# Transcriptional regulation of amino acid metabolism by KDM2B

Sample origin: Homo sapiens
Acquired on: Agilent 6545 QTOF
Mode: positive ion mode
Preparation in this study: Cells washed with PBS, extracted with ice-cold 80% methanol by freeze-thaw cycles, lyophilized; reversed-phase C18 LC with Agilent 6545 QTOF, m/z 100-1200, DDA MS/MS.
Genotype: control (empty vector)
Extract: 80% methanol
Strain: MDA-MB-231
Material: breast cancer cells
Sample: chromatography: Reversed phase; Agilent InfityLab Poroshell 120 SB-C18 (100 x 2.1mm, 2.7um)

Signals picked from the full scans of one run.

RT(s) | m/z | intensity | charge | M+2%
996 | 235.1683 | 2.3e5 | - | -
996 | 156.9524 | 2.1e5 | - | -
996 | 312.3254 | 1.7e5 | - | -
997 | 572.4360 | 3.0e5 | 1 | -
997 | 181.1581 | 1.7e5 | - | -
997 | 437.3723 | 1.7e5 | - | -
998 | 505.1436 | 4.7e5 | 1 | -
998 | 408.3077 | 2.0e5 | - | -
999 | 226.1795 | 9.1e5 | - | -
999 | 242.2106 | 8.9e5 | - | -
999 | 531.4062 | 4.5e5 | - | -
999 | 198.1846 | 3.7e5 | - | -
999 | 459.4140 | 3.1e5 | 1 | -
999 | 616.4622 | 2.5e5 | 1 | -
999 | 227.2000 | 2.4e5 | - | -
999 | 258.2056 | 1.9e5 | - | -
999 | 315.1730 | 1.9e5 | - | -
999 | 193.1580 | 1.9e5 | - | -
999 | 163.1477 | 1.8e5 | - | -
999 | 368.3875 | 1.7e5 | - | -
1000 | 390.2838 | 8.4e5 | - | -
1000 | 243.1950 | 5.7e5 | - | -
1000 | 209.1530 | 5.3e5 | - | -
1000 | 327.3357 | 3.1e5 | - | -
1000 | 386.3250 | 2.9e5 | - | -
1000 | 173.1321 | 2.7e5 | - | -
1000 | 259.1894 | 2.7e5 | - | -
1000 | 211.1685 | 2.5e5 | - | -
1000 | 329.2100 | 2.2e5 | - | -
1000 | 367.3671 | 2.2e5 | - | -
1000 | 191.1424 | 2.2e5 | - | -
1000 | 374.3616 | 2.2e5 | - | -
1000 | 111.0804 | 1.9e5 | - | -
1000 | 660.4863 | 1.6e5 | 1 | -
1001 | 221.1895 | 1.8e5 | - | -
1001 | 362.2890 | 1.7e5 | - | -
1004 | 494.3238 | 4.1e5 | 1 | -
1004 | 227.2000 | 1.9e5 | - | -
1005 | 316.2840 | 1.3e6 | - | -
1005 | 288.2525 | 1.2e6 | - | -
1005 | 253.2154 | 9.5e5 | 1 | -
1005 | 314.2677 | 7.0e5 | 1 | -
1005 | 225.2204 | 5.2e5 | - | -
1005 | 430.3889 | 3.2e5 | - | -
1005 | 293.2075 | 2.7e5 | - | -
1005 | 399.3459 | 1.6e5 | - | -
1005 | 396.2399 | 1.4e6 | 1 | -
1005 | 379.2141 | 2.1e5 | - | -
1005 | 239.2360 | 1.8e5 | - | -
1005 | 342.2991 | 1.7e5 | - | -
1006 | 564.4288 | 4.7e5 | - | -
1006 | 370.3308 | 2.5e5 | - | -
1006 | 400.3772 | 2.2e5 | 1 | -
1007 | 255.2309 | 1.3e6 | 1 | -
1007 | 317.2680 | 3.0e5 | - | -
1007 | 223.2048 | 3.4e5 | 1 | -
1009 | 272.2579 | 3.4e5 | - | -
1009 | 298.2729 | 2.4e5 | - | -
1009 | 388.3929 | 1.1e6 | 1 | -
1009 | 353.3519 | 6.5e5 | 1 | -
1009 | 339.2058 | 3.8e5 | 1 | -
1012 | 372.3466 | 7.3e5 | 1 | -
1012 | 716.4363 | 2.2e5 | 1 | -
1012 | 565.4315 | 1.6e5 | - | -
1012 | 383.1399 | 1.2e6 | 1 | -
1012 | 400.1663 | 4.7e5 | 1 | -
1012 | 428.1977 | 3.0e5 | 1 | -
1012 | 480.1570 | 1.9e5 | 1 | -
1012 | 760.4631 | 1.7e5 | 1 | -
1012 | 330.2630 | 1.7e5 | - | -
1013 | 281.2576 | 1.0e6 | 1 | -
1013 | 328.2144 | 3.3e5 | - | -
1013 | 381.3827 | 2.1e5 | 1 | -
1014 | 411.4008 | 1.2e6 | 1 | -
1014 | 494.3233 | 4.1e5 | 1 | -
1014 | 442.4432 | 2.9e5 | - | -
1014 | 261.2415 | 2.0e5 | - | -
1014 | 278.2684 | 1.6e5 | - | -
1014 | 610.1817 | 2.1e5 | - | -
1014 | 371.1003 | 1.8e5 | 1 | -
1017 | 326.2681 | 6.5e5 | 1 | -
1017 | 566.5684 | 4.0e5 | - | -
1017 | 322.2944 | 2.2e5 | - | -
1017 | 288.1947 | 2.1e5 | - | -
1019 | 502.2917 | 5.1e5 | 1 | -
1019 | 302.2676 | 3.5e5 | - | -
1019 | 183.1012 | 1.8e5 | - | -
1019 | 219.1734 | 1.6e6 | 1 | -
1019 | 344.3144 | 1.5e6 | 1 | -
1019 | 311.2932 | 5.8e5 | - | -
1019 | 366.3204 | 5.7e5 | 1 | -
1019 | 328.3202 | 3.4e5 | - | -
1020 | 321.2391 | 7.1e5 | - | -
1020 | 636.5915 | 6.3e5 | 1 | 17
1020 | 416.3902 | 4.1e5 | 1 | -
1020 | 274.2731 | 3.0e5 | - | -
1020 | 330.2989 | 2.9e5 | - | -
1020 | 402.3752 | 2.7e5 | - | -
1020 | 385.2025 | 1.6e5 | - | -
1020 | 420.1527 | 1.6e5 | - | -
1021 | 410.3463 | 7.6e5 | - | -
1021 | 425.4086 | 7.4e5 | - | -
1021 | 361.3263 | 5.8e5 | 1 | -
1021 | 544.3396 | 4.5e5 | 1 | -
1021 | 265.2519 | 2.5e5 | - | -
1021 | 439.2683 | 2.1e5 | - | -
1021 | 346.3304 | 1.9e5 | - | -
1021 | 520.3384 | 1.7e5 | - | -
1021 | 288.2527 | 1.6e6 | 1 | -
1021 | 253.2156 | 1.1e6 | 1 | -
1021 | 293.2079 | 4.2e5 | - | -
1021 | 272.2577 | 4.1e5 | - | -
1021 | 324.2520 | 2.3e5 | - | -
1022 | 298.2728 | 4.7e5 | - | -
1022 | 370.2940 | 4.7e5 | - | -
1022 | 412.4335 | 3.4e5 | - | -
1023 | 454.3730 | 6.9e5 | 1 | -
1023 | 369.3831 | 6.6e5 | - | -
1023 | 426.4116 | 2.4e5 | - | -
1023 | 586.3976 | 2.4e5 | - | -
1023 | 398.3732 | 2.1e5 | - | -
1023 | 438.2656 | 6.2e5 | - | -
1023 | 397.4135 | 2.6e5 | - | -
1023 | 323.2552 | 2.2e5 | - | -
1024 | 436.2599 | 1.0e6 | 1 | -
1024 | 380.1974 | 1.0e6 | - | -
1024 | 700.5064 | 8.2e5 | 1 | 20
1024 | 498.3987 | 5.3e5 | 1 | -
1024 | 321.3143 | 4.4e5 | - | -
1024 | 414.3208 | 3.9e5 | 1 | -
1024 | 283.0718 | 2.8e5 | - | -
1025 | 542.4244 | 5.8e5 | 1 | -
1025 | 334.2942 | 3.1e5 | 1 | -
1025 | 127.1116 | 2.5e5 | - | -
1025 | 385.1520 | 2.4e5 | - | -
1025 | 422.2884 | 1.5e6 | 1 | -
1025 | 318.2995 | 1.1e6 | 1 | -
1025 | 405.2619 | 5.8e5 | 1 | -
1025 | 130.1587 | 5.0e5 | - | -
1025 | 368.3148 | 3.7e5 | - | -
1025 | 157.1330 | 3.5e5 | - | -
1025 | 131.9610 | 1.9e5 | - | -
1026 | 586.4510 | 7.4e5 | - | -
1026 | 301.2729 | 2.3e5 | - | -
1026 | 424.3047 | 2.0e5 | - | -
1027 | 407.2782 | 4.3e5 | - | -
1027 | 458.3464 | 4.3e5 | 1 | -
1027 | 172.9875 | 1.6e5 | - | -
1028 | 381.2957 | 1.1e6 | 1 | -
1028 | 630.4773 | 7.1e5 | 1 | -
1028 | 647.6443 | 4.7e5 | 1 | -
1028 | 404.3726 | 4.2e5 | - | -
1028 | 502.3716 | 3.8e5 | - | -
1028 | 674.5031 | 3.2e5 | 1 | -
1028 | 459.2389 | 2.5e5 | 1 | -
1028 | 402.3371 | 2.3e5 | - | -
1028 | 315.2515 | 2.2e5 | - | -
1028 | 341.3040 | 1.1e6 | 1 | -
1028 | 267.2672 | 5.4e5 | 1 | -
1030 | 546.3991 | 4.0e5 | 1 | -
1030 | 295.2735 | 3.9e5 | - | -
1030 | 358.3303 | 2.2e5 | - | -
1030 | 502.3155 | 7.7e5 | 1 | -
1030 | 326.3043 | 5.7e5 | - | -
1030 | 281.2464 | 5.6e5 | - | -
1030 | 532.4387 | 4.8e5 | - | -
1030 | 590.4248 | 3.7e5 | 1 | -
1030 | 430.4060 | 2.3e5 | - | -
1030 | 485.2889 | 2.0e5 | - | -
1030 | 185.1641 | 2.0e5 | - | -
1030 | 530.3477 | 1.9e5 | - | -
1030 | 114.0549 | 1.8e5 | - | -
1030 | 348.3098 | 1.7e5 | - | -
1031 | 320.2787 | 7.1e5 | - | -
1031 | 303.2516 | 7.0e5 | - | -
1031 | 634.4522 | 3.3e5 | 1 | -
1031 | 325.2337 | 1.7e5 | - | -
1031 | 544.3396 | 1.6e5 | - | -
1031 | 127.0725 | 1.6e5 | - | -
1032 | 678.4788 | 2.5e5 | 1 | -
1032 | 436.4326 | 1.8e5 | - | -
1032 | 402.3560 | 1.7e5 | - | -
1032 | 407.2682 | 1.3e6 | 1 | -
1032 | 362.2099 | 8.5e5 | - | -
1032 | 435.2996 | 3.4e5 | - | -
1032 | 232.0749 | 2.5e5 | - | -
1032 | 372.2404 | 1.7e5 | - | -
1033 | 722.5041 | 1.7e5 | 1 | -
1036 | 399.3569 | 7.1e5 | 1 | -
1037 | 422.2883 | 7.7e5 | 1 | -
1037 | 127.1115 | 4.0e5 | - | -
1037 | 533.4420 | 2.0e5 | - | -
1037 | 336.3094 | 1.7e5 | - | -
1037 | 199.1799 | 7.7e5 | - | -
1037 | 281.2464 | 7.0e5 | 1 | -
1037 | 367.1310 | 3.8e5 | 1 | -
1037 | 381.3822 | 3.4e5 | 1 | -
1037 | 241.2268 | 2.9e5 | - | -
1037 | 321.2388 | 2.0e5 | - | -
1039 | 380.3352 | 3.3e5 | - | -
